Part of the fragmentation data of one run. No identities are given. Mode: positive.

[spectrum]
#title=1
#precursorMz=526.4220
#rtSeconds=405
|Ion m/z|Relative intensity|
|---:|---:|
|526.430|1000|
|509.406|698|
|89.059|402|
|443.337|349|
|510.402|328|
|177.110|265|
|301.703|238|
|263.199|228|
|327.205|201|
|363.020|201|
|444.341|201|
|501.776|185|
|371.247|175|
|357.151|169|

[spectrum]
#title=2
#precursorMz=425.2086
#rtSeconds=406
|Ion m/z|Relative intensity|
|---:|---:|
|425.215|1000|
|180.988|255|
|365.194|139|
|281.137|132|
|324.329|90|
|366.201|80|
|238.054|73|
|423.249|67|
|181.992|55|
|288.901|49|
|199.000|46|
|110.110|44|
|223.129|44|
|162.976|42|

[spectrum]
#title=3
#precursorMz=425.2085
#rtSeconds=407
|Ion m/z|Relative intensity|
|---:|---:|
|425.213|1000|
|324.326|246|
|365.195|166|
|327.143|100|
|241.155|95|
|366.200|88|
|422.828|83|
|115.110|78|
|409.338|76|
|325.332|69|
|133.978|64|
|329.236|64|
|406.993|64|
|311.219|62|

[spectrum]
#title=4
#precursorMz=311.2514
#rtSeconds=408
|Ion m/z|Relative intensity|
|---:|---:|
|211.139|1000|
|123.080|935|
|199.099|935|
|97.105|871|
|112.966|806|
|232.154|742|
|237.157|742|
|274.255|710|
|291.193|710|
|292.264|710|
|307.052|710|
|135.115|548|
|292.183|548|
|273.181|419|

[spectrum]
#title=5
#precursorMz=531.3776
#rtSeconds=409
|Ion m/z|Relative intensity|
|---:|---:|
|529.360|1000|
|191.176|753|
|528.393|646|
|293.205|600|
|529.401|554|
|507.497|538|
|180.083|523|
|303.205|523|
|90.062|508|
|191.099|508|
|236.168|508|
|384.223|508|
|422.976|508|
|511.038|508|

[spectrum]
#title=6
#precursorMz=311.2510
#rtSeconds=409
|Ion m/z|Relative intensity|
|---:|---:|
|311.254|1000|
|280.160|181|
|300.161|167|
|246.866|162|
|309.210|152|
|76.037|147|
|237.142|137|
|135.117|132|
|149.135|123|
|167.079|123|
|292.231|118|
|309.150|103|
|309.124|98|
|268.259|93|

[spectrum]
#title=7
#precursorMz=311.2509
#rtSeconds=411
|Ion m/z|Relative intensity|
|---:|---:|
|311.255|1000|
|270.308|267|
|154.127|206|
|237.210|198|
|268.263|176|
|295.241|160|
|309.126|153|
|227.055|145|
|308.723|145|
|255.253|122|
|256.885|122|
|205.055|46|

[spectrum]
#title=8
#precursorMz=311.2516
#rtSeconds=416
|Ion m/z|Relative intensity|
|---:|---:|
|311.255|1000|
|132.107|218|
|272.227|190|
|145.098|184|
|309.135|173|
|309.239|151|
|223.060|145|
|90.049|140|
|256.059|140|
|246.175|129|
|278.223|117|
|275.156|89|
|293.249|78|
|308.359|73|

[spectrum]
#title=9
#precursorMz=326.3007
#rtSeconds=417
|Ion m/z|Relative intensity|
|---:|---:|
|326.305|1000|
|309.274|112|
|125.128|104|
|177.158|104|
|324.253|101|
|107.082|98|
|308.277|98|
|310.279|95|
|83.084|89|
|308.297|89|
|98.063|86|
|247.032|86|
|113.093|84|
|96.089|75|

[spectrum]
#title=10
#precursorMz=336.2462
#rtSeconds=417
|Ion m/z|Relative intensity|
|---:|---:|
|336.249|1000|
|294.200|120|
|327.190|67|
|321.305|65|
|334.215|65|
|115.110|58|
|259.082|55|
|317.231|53|
|171.098|51|
|271.160|51|
|184.051|48|
|291.196|46|
|296.062|44|
|195.117|42|

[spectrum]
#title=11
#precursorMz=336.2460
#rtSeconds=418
|Ion m/z|Relative intensity|
|---:|---:|
|336.251|1000|
|151.094|70|
|93.072|68|
|320.293|65|
|316.165|59|
|149.096|56|
|154.093|56|
|183.064|56|
|294.213|50|
|333.769|41|
|321.127|38|
|327.093|36|
|265.073|32|
|317.288|29|

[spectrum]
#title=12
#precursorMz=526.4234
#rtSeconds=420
|Ion m/z|Relative intensity|
|---:|---:|
|509.404|1000|
|133.088|248|
|127.150|236|
|228.241|230|
|178.114|224|
|145.130|218|
|283.187|218|
|483.211|218|
|209.119|206|
|451.355|194|
|117.093|188|
|317.732|188|
|175.136|182|
|189.090|182|

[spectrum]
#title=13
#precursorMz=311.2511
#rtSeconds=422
|Ion m/z|Relative intensity|
|---:|---:|
|236.162|1000|
|185.131|974|
|279.104|692|
|91.029|666|
|307.297|641|
|288.863|615|
|113.138|590|
|143.143|564|
|259.194|564|
|263.227|564|
|293.289|564|
|85.105|538|
|153.155|538|
|309.174|538|

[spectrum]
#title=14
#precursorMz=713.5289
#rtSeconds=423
|Ion m/z|Relative intensity|
|---:|---:|
|173.153|1000|
|115.112|425|
|231.195|300|
|289.235|235|
|117.087|156|
|101.095|140|
|249.207|127|
|713.523|116|
|355.296|110|
|174.151|95|
|345.731|85|
|173.018|82|
|116.114|78|
|173.194|78|

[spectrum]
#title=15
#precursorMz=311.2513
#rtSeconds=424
|Ion m/z|Relative intensity|
|---:|---:|
|311.254|1000|
|309.134|127|
|95.083|81|
|253.217|76|
|129.084|74|
|153.122|71|
|169.085|71|
|181.161|66|
|308.975|66|
|221.223|61|
|261.038|61|
|109.099|53|
|167.141|53|
|123.113|51|

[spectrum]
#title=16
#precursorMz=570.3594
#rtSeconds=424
|Ion m/z|Relative intensity|
|---:|---:|
|570.364|1000|
|276.161|151|
|567.412|118|
|89.061|109|
|83.076|82|
|284.134|78|
|377.206|78|
|567.382|78|
|117.960|65|
|338.877|65|
|537.870|64|
|127.143|62|
|177.109|62|
|290.165|62|

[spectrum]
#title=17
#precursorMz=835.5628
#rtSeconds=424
|Ion m/z|Relative intensity|
|---:|---:|
|835.573|1000|
|808.003|101|
|831.535|92|
|249.102|81|
|163.077|77|
|471.225|73|
|533.238|73|
|793.516|69|
|361.329|66|
|510.317|62|
|283.258|60|
|778.513|60|
|485.321|58|
|546.225|58|

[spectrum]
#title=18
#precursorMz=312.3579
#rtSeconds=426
|Ion m/z|Relative intensity|
|---:|---:|
|312.360|1000|
|268.260|117|
|161.093|83|
|243.175|74|
|149.059|67|
|97.099|55|
|176.985|55|
|295.265|48|
|133.101|33|
|303.184|29|
|167.115|14|

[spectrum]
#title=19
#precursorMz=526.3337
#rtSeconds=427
|Ion m/z|Relative intensity|
|---:|---:|
|526.338|1000|
|207.019|495|
|205.002|376|
|483.185|376|
|515.360|376|
|100.075|330|
|211.099|330|
|405.225|330|
|239.143|321|
|133.086|312|
|177.104|312|
|221.038|312|
|444.328|312|
|524.340|312|

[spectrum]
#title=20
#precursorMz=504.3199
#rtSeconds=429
|Ion m/z|Relative intensity|
|---:|---:|
|501.376|1000|
|502.375|536|
|128.158|213|
|349.172|197|
|438.287|180|
|330.314|169|
|86.093|158|
|493.317|158|
|127.110|148|
|283.185|148|
|360.138|148|
|465.217|148|
|482.278|148|
|89.060|142|

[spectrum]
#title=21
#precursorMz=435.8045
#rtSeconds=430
|Ion m/z|Relative intensity|
|---:|---:|
|97.097|1000|
|89.059|833|
|133.084|818|
|177.114|803|
|329.194|757|
|353.330|682|
|134.091|667|
|276.150|652|
|283.185|621|
|125.098|546|
|219.122|546|
|329.695|546|
|377.215|546|
|433.253|546|

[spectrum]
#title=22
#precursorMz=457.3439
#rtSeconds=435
|Ion m/z|Relative intensity|
|---:|---:|
|457.349|1000|
|455.295|78|
|99.090|36|
|177.118|34|
|178.166|34|
|294.294|31|
|175.125|30|
|259.009|29|
|157.118|27|
|233.169|27|
|273.062|27|
|81.067|26|
|225.019|26|
|368.206|26|

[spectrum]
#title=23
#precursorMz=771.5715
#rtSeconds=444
|Ion m/z|Relative intensity|
|---:|---:|
|677.483|1000|
|173.153|963|
|231.196|809|
|115.112|531|
|117.091|452|
|101.096|390|
|233.173|282|
|175.130|224|
|771.569|203|
|177.155|158|
|217.187|158|
|217.160|154|
|174.157|149|
|189.158|145|

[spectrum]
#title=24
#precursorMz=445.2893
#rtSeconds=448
|Ion m/z|Relative intensity|
|---:|---:|
|445.294|1000|
|89.058|109|
|177.115|101|
|442.786|98|
|133.084|94|
|210.113|74|
|434.302|68|
|437.231|53|
|347.319|50|
|144.080|49|
|329.688|47|
|205.083|46|
|426.386|46|
|359.242|44|

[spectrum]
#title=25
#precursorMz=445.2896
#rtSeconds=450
|Ion m/z|Relative intensity|
|---:|---:|
|445.296|1000|
|89.060|142|
|394.780|93|
|153.155|74|
|421.282|66|
|233.072|62|
|137.134|60|
|305.161|60|
|443.290|60|
|413.305|58|
|442.284|58|
|387.278|56|
|442.797|56|
|443.342|56|

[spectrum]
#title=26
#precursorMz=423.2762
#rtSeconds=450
|Ion m/z|Relative intensity|
|---:|---:|
|423.282|1000|
|117.092|455|
|115.111|409|
|133.087|376|
|175.132|306|
|195.124|236|
|405.354|198|
|231.191|186|
|234.190|182|
|144.081|169|
|173.152|169|
|421.285|169|
|127.151|161|
|243.048|145|

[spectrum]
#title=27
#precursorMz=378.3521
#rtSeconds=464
|Ion m/z|Relative intensity|
|---:|---:|
|361.331|1000|
|151.096|713|
|89.058|228|
|363.338|205|
|362.334|179|
|133.084|156|
|185.012|138|
|152.103|121|
|357.209|96|
|169.051|86|
|355.197|84|
|211.239|77|
|298.305|77|
|361.257|77|

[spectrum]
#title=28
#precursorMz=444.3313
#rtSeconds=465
|Ion m/z|Relative intensity|
|---:|---:|
|117.091|1000|
|175.133|814|
|115.111|535|
|173.152|374|
|233.175|315|
|101.096|157|
|99.080|142|
|291.217|122|
|115.074|93|
|425.309|82|
|176.140|78|
|135.102|76|
|309.226|76|
|442.371|75|

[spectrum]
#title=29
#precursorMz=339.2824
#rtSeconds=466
|Ion m/z|Relative intensity|
|---:|---:|
|339.287|1000|
|337.097|69|

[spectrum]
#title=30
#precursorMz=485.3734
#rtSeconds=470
|Ion m/z|Relative intensity|
|---:|---:|
|483.384|1000|
|374.180|530|
|275.193|385|
|145.120|361|
|179.181|361|
|405.371|361|
|353.233|349|
|106.075|337|
|405.232|325|
|375.260|301|
|465.398|301|
|371.243|289|
|473.792|289|
|482.374|289|

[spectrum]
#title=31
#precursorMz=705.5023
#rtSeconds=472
|Ion m/z|Relative intensity|
|---:|---:|
|705.513|1000|
|703.480|35|
|701.568|27|
|585.438|21|
|435.274|20|
|113.102|20|
|430.133|19|
|702.559|18|
|702.568|18|
|191.132|17|
|193.023|17|
|283.172|17|
|355.039|17|
|670.439|17|

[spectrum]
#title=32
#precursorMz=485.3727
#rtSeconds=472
|Ion m/z|Relative intensity|
|---:|---:|
|117.095|1000|
|173.154|763|
|115.113|639|
|175.136|577|
|483.378|423|
|293.222|381|
|231.169|371|
|233.127|330|
|311.221|320|
|101.057|309|
|133.088|299|
|195.118|299|
|89.058|289|
|227.124|289|

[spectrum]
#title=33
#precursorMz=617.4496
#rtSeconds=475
|Ion m/z|Relative intensity|
|---:|---:|
|223.126|1000|
|604.382|833|
|129.945|714|
|615.487|714|
|614.514|690|
|207.016|643|
|343.225|643|
|133.091|619|
|134.089|619|
|311.296|595|
|373.333|595|
|540.467|595|
|447.259|571|
|480.294|571|

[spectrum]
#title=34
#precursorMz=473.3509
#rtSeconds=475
|Ion m/z|Relative intensity|
|---:|---:|
|117.090|1000|
|175.133|489|
|115.112|470|
|173.152|470|
|233.175|439|
|115.076|263|
|291.215|198|
|471.361|166|
|116.883|116|
|407.303|116|
|176.147|113|
|116.113|110|
|195.129|97|
|201.126|97|

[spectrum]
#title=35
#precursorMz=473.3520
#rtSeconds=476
|Ion m/z|Relative intensity|
|---:|---:|
|117.091|1000|
|175.132|604|
|233.174|370|
|115.112|362|
|173.153|295|
|118.095|171|
|176.135|120|
|291.216|113|
|115.077|100|
|101.096|81|
|471.368|64|
|99.078|61|
|367.271|51|
|135.101|47|

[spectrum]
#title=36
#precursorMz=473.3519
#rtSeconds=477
|Ion m/z|Relative intensity|
|---:|---:|
|117.091|1000|
|175.132|632|
|115.111|556|
|233.176|264|
|173.154|253|
|291.216|117|
|99.081|82|
|115.075|66|
|176.136|64|
|349.260|64|
|116.114|58|
|101.096|48|
|234.179|48|
|118.093|46|

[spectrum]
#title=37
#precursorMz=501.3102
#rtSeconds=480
|Ion m/z|Relative intensity|
|---:|---:|
|501.314|1000|
|191.022|956|
|173.155|754|
|115.112|658|
|363.122|491|
|499.393|456|
|247.046|421|
|423.194|421|
|249.064|404|
|178.156|360|
|362.151|316|
|174.054|307|
|431.253|307|
|233.187|298|

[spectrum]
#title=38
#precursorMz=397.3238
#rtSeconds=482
|Ion m/z|Relative intensity|
|---:|---:|
|397.327|1000|
|379.371|95|
|173.126|80|
|270.315|75|
|236.097|64|
|368.275|64|
|382.411|62|
|283.775|57|
|107.070|46|
|203.186|44|
|296.286|39|
|394.100|39|
|394.994|39|

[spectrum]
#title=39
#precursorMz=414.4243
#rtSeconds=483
|Ion m/z|Relative intensity|
|---:|---:|
|414.429|1000|
|396.420|546|
|366.412|214|
|397.422|183|
|95.084|151|
|379.411|120|
|352.397|99|
|123.118|81|
|381.387|76|
|396.480|76|
|399.356|76|
|97.099|73|
|107.966|70|
|112.123|68|

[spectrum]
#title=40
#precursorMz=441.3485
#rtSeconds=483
|Ion m/z|Relative intensity|
|---:|---:|
|95.090|1000|
|211.209|1000|
|109.099|853|
|437.154|853|
|189.160|805|
|285.292|756|
|283.192|707|
|326.236|707|
|203.050|658|
|396.789|658|
|439.340|634|
|287.248|610|
|221.152|585|
|250.188|585|

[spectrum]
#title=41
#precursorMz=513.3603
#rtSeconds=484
|Ion m/z|Relative intensity|
|---:|---:|
|173.154|1000|
|117.091|601|
|115.112|504|
|175.132|405|
|81.031|396|
|233.173|350|
|231.197|268|
|511.389|188|
|289.248|182|
|214.156|160|
|191.164|142|
|234.158|142|
|313.201|142|
|174.156|140|

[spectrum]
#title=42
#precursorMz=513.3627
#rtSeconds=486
|Ion m/z|Relative intensity|
|---:|---:|
|115.112|1000|
|173.154|739|
|117.091|520|
|175.132|335|
|233.175|303|
|81.031|265|
|231.196|213|
|291.216|106|
|174.158|101|
|307.249|85|
|214.155|80|
|487.325|77|
|101.097|75|
|371.240|72|

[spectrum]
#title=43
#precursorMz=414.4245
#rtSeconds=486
|Ion m/z|Relative intensity|
|---:|---:|
|414.429|1000|
|396.419|357|
|397.421|289|
|378.410|186|
|366.410|153|
|396.472|72|
|352.402|70|
|291.299|66|
|397.337|66|
|396.371|64|
|309.224|62|
|111.117|60|
|379.408|60|
|395.382|58|

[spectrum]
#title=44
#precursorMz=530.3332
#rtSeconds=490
|Ion m/z|Relative intensity|
|---:|---:|
|115.113|1000|
|249.062|605|
|191.023|517|
|191.005|422|
|209.033|394|
|251.058|394|
|117.088|367|
|365.141|367|
|425.183|320|
|423.189|313|
|247.045|286|
|347.136|279|
|174.131|272|
|527.374|252|

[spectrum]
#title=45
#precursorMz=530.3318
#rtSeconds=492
|Ion m/z|Relative intensity|
|---:|---:|
|115.111|1000|
|173.154|738|
|189.006|582|
|305.091|582|
|307.113|573|
|117.092|524|
|231.053|485|
|249.058|476|
|251.057|417|
|207.013|398|
|116.106|379|
|255.063|350|
|117.075|340|
|267.034|340|

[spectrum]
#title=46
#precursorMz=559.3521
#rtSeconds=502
|Ion m/z|Relative intensity|
|---:|---:|
|173.152|1000|
|115.112|866|
|117.092|455|
|307.094|332|
|233.175|294|
|365.140|294|
|249.065|289|
|481.233|257|
|191.005|246|
|405.167|246|
|423.192|235|
|115.140|209|
|174.070|209|
|224.022|187|

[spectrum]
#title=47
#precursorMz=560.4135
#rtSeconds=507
|Ion m/z|Relative intensity|
|---:|---:|
|117.090|1000|
|175.133|910|
|115.111|812|
|173.152|541|
|233.173|377|
|174.155|206|
|291.218|192|
|231.200|144|
|116.116|117|
|251.186|106|
|157.122|104|
|407.303|100|
|347.243|93|
|99.080|92|

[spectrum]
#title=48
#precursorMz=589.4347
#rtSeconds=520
|Ion m/z|Relative intensity|
|---:|---:|
|117.091|1000|
|115.111|787|
|175.133|628|
|173.153|545|
|233.174|304|
|291.216|141|
|115.074|94|
|174.157|78|
|176.134|77|
|118.095|72|
|101.096|58|
|231.193|51|
|292.218|50|
|116.115|47|

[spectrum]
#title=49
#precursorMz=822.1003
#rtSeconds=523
|Ion m/z|Relative intensity|
|---:|---:|
|117.090|1000|
|173.153|804|
|175.132|648|
|115.111|526|
|233.173|447|
|291.217|263|
|101.095|248|
|234.181|235|
|231.197|229|
|523.401|199|
|407.294|187|
|174.161|177|
|159.137|168|
|639.460|165|

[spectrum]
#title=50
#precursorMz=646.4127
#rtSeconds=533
|Ion m/z|Relative intensity|
|---:|---:|
|115.113|1000|
|646.422|951|
|117.091|935|
|233.175|715|
|305.087|602|
|173.156|415|
|643.956|390|
|231.193|374|
|249.210|350|
|349.260|350|
|642.950|350|
|427.194|309|
|283.179|285|
|289.241|285|

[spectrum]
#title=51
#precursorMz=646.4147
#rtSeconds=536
|Ion m/z|Relative intensity|
|---:|---:|
|175.135|1000|
|115.112|993|
|173.154|950|
|117.091|886|
|291.217|721|
|642.957|650|
|231.196|550|
|116.116|479|
|233.175|436|
|101.097|379|
|159.138|314|
|135.100|307|
|174.159|300|
|589.732|293|

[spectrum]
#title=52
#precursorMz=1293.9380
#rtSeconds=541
|Ion m/z|Relative intensity|
|---:|---:|
|173.153|1000|
|115.112|352|
|231.195|311|
|117.091|252|
|365.288|226|
|1293.956|214|
|233.173|196|
|249.206|188|
|175.130|176|
|174.156|172|
|307.248|172|
|289.233|146|
|308.250|119|
|191.166|115|

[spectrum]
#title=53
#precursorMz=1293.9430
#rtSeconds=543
|Ion m/z|Relative intensity|
|---:|---:|
|173.153|1000|
|231.197|402|
|115.111|320|
|289.238|224|
|1293.960|224|
|249.212|187|
|365.288|187|
|174.157|173|
|175.133|142|
|233.175|113|
|157.123|109|
|405.320|107|
|189.148|104|
|116.113|102|

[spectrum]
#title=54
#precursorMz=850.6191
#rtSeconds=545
|Ion m/z|Relative intensity|
|---:|---:|
|173.153|1000|
|115.113|548|
|175.133|374|
|233.173|333|
|117.091|321|
|349.260|227|
|101.099|221|
|581.427|218|
|231.195|181|
|173.114|174|
|669.464|174|
|115.075|165|
|291.218|162|
|234.177|146|

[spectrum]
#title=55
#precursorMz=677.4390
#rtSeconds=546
|Ion m/z|Relative intensity|
|---:|---:|
|117.092|1000|
|173.154|952|
|175.131|821|
|101.097|766|
|115.113|614|
|251.181|503|
|675.932|400|
|327.223|345|
|174.070|324|
|231.195|324|
|465.340|324|
|181.956|290|
|233.176|269|
|675.369|255|

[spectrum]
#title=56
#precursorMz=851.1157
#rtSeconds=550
|Ion m/z|Relative intensity|
|---:|---:|
|173.153|1000|
|115.113|859|
|175.133|396|
|117.091|370|
|101.095|322|
|233.176|286|
|291.213|264|
|698.975|185|
|699.484|176|
|349.260|167|
|115.074|163|
|115.150|159|
|173.220|159|
|347.429|159|

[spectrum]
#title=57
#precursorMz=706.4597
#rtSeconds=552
|Ion m/z|Relative intensity|
|---:|---:|
|706.469|1000|
|173.153|833|
|231.200|372|
|704.461|365|
|233.171|327|
|289.238|269|
|637.501|269|
|619.390|263|
|243.180|244|
|301.210|244|
|249.074|237|
|176.138|231|
|271.126|224|
|266.292|218|

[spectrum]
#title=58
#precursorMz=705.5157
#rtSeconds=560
|Ion m/z|Relative intensity|
|---:|---:|
|117.090|1000|
|173.153|942|
|175.132|674|
|115.111|619|
|233.174|446|
|115.074|243|
|291.214|199|
|174.154|166|
|231.193|148|
|349.258|138|
|173.117|131|
|159.136|102|
|234.176|96|
|407.295|88|

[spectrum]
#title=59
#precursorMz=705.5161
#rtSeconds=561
|Ion m/z|Relative intensity|
|---:|---:|
|173.152|1000|
|117.090|936|
|115.111|843|
|175.131|662|
|233.174|365|
|231.194|245|
|291.217|213|
|349.257|155|
|115.075|135|
|174.156|108|
|116.115|94|
|135.100|90|
|101.096|86|
|99.077|79|

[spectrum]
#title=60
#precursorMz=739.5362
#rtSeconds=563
|Ion m/z|Relative intensity|
|---:|---:|
|735.497|1000|
|739.538|922|
|735.996|870|
|736.490|792|
|173.152|727|
|736.986|624|
|733.988|559|
|737.474|532|
|313.767|520|
|734.034|493|
|231.195|455|
|737.832|455|
|736.536|442|
|115.102|428|

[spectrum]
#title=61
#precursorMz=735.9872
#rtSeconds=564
|Ion m/z|Relative intensity|
|---:|---:|
|735.991|1000|
|173.154|526|
|231.197|328|
|408.306|328|
|733.012|323|
|115.111|286|
|117.089|281|
|733.984|266|
|146.114|250|
|734.482|234|
|445.309|203|
|733.489|203|
|99.081|188|
|119.107|188|

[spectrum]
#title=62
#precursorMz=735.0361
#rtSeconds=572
|Ion m/z|Relative intensity|
|---:|---:|
|117.090|1000|
|173.153|930|
|175.133|831|
|115.112|542|
|233.174|476|
|231.195|258|
|291.214|223|
|115.076|188|
|349.259|160|
|465.347|153|
|118.093|117|
|159.137|117|
|174.156|117|
|408.310|88|

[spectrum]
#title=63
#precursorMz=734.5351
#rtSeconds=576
|Ion m/z|Relative intensity|
|---:|---:|
|117.090|1000|
|173.153|969|
|115.112|602|
|175.133|562|
|233.175|272|
|291.217|233|
|115.076|168|
|231.196|146|
|234.180|131|
|174.157|126|
|101.097|120|
|407.298|99|
|176.137|83|
|118.094|76|

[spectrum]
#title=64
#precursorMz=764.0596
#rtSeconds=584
|Ion m/z|Relative intensity|
|---:|---:|
|117.091|1000|
|173.155|715|
|175.132|648|
|115.111|575|
|233.174|425|
|174.155|285|
|291.218|254|
|231.192|245|
|407.304|159|
|176.140|150|
|173.116|138|
|191.161|128|
|119.096|114|
|177.147|112|

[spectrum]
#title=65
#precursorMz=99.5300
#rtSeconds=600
|Ion m/z|Relative intensity|
|---:|---:|
|88.022|1000|
|79.017|908|
|97.028|881|
|96.014|658|
|87.008|500|
|88.001|487|
|97.008|487|
|97.952|460|
|79.000|447|
|81.051|421|
|89.003|382|
|86.939|303|
|92.935|290|

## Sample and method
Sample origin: Homo sapiens
MS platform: maXis
Material: skin swab, armpit
Clinical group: healthy
Method: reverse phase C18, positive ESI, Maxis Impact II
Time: Week 4
Title: Lululemon clothes study
Keywords: clothes, beauty
Repository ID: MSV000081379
